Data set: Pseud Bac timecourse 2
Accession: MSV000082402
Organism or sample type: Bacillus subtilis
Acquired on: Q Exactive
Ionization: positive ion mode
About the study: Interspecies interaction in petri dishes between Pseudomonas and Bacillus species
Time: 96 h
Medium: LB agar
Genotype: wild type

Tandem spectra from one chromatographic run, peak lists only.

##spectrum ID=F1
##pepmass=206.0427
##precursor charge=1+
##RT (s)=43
ProductMz	RelativeIntensity
89.893	0.02
116.053	0.09
118.086	0.03
160.097	0.04
188.070	0.03
206.043	1.00

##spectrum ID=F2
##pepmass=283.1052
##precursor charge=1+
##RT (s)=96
ProductMz	RelativeIntensity
89.060	0.13
133.086	0.07
170.042	0.15
283.104	1.00

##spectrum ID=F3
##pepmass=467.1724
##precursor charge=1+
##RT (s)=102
ProductMz	RelativeIntensity
78.877	0.01
114.081	0.01
151.048	0.07
152.032	0.06
169.059	0.06
170.042	0.01
210.074	0.03
240.958	0.01
293.110	0.12
321.106	0.17
339.117	0.40
422.154	0.17
450.148	0.11
456.168	0.01
467.175	1.00

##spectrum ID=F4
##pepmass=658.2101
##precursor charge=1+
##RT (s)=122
ProductMz	RelativeIntensity
138.053	0.15
265.061	0.03
283.073	0.15
301.073	0.06
380.126	1.00

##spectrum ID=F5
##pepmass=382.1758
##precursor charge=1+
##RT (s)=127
ProductMz	RelativeIntensity
138.053	0.14
154.084	0.03
172.040	0.12
178.016	0.01
188.068	0.16
217.095	0.06
235.106	0.11
251.083	0.10
251.139	0.01
269.064	0.01
269.093	0.38
285.121	0.10
364.163	0.01
382.176	1.00

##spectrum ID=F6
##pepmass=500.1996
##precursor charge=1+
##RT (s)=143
ProductMz	RelativeIntensity
86.097	0.02
138.053	0.07
204.063	0.07
214.048	0.04
222.073	0.02
240.084	0.04
257.126	0.02
297.135	0.02
303.132	0.32
357.142	0.03
385.139	0.02
400.185	0.31
403.148	0.19
500.200	1.00

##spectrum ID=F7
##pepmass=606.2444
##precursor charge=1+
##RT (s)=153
ProductMz	RelativeIntensity
94.949	0.05
129.029	0.04
135.107	0.05
229.155	0.19
279.134	0.07
297.991	0.05
320.124	0.05
375.097	0.11
447.154	0.34
465.163	0.09
475.149	0.21
493.161	0.33
606.245	1.00

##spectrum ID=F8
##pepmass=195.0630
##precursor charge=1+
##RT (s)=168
ProductMz	RelativeIntensity
77.881	0.05
112.978	0.39
130.989	0.56
135.044	0.23
136.047	0.57
157.076	1.00
158.084	0.12
195.064	0.32

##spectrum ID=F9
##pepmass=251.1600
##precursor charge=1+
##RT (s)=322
ProductMz	RelativeIntensity
139.039	0.12
149.060	0.05
153.054	0.06
153.091	0.03
163.076	0.11
167.070	0.05
181.086	1.00
195.102	0.03
223.112	0.02
223.133	0.36

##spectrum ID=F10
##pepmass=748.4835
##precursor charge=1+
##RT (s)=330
ProductMz	RelativeIntensity
124.938	0.14
167.980	0.36
176.993	0.03
184.073	0.27
185.078	0.04
185.990	0.12
205.190	0.02
301.214	0.08
415.222	0.04
427.221	0.13
480.242	0.03
492.245	0.04
680.316	0.03
718.126	0.02
748.487	1.00

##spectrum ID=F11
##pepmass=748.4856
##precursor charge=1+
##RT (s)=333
ProductMz	RelativeIntensity
124.937	0.14
142.949	0.02
167.980	0.44
176.993	0.04
184.074	0.22
185.076	0.06
185.990	0.09
186.078	0.02
301.212	0.08
360.033	0.02
415.224	0.07
427.222	0.17
449.206	0.09
480.246	0.02
492.246	0.10
590.331	0.02
599.978	0.02
705.442	0.03
728.684	0.02
748.487	1.00

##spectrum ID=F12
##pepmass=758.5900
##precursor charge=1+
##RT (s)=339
ProductMz	RelativeIntensity
86.097	0.10
125.000	0.06
184.073	1.00
195.003	0.14
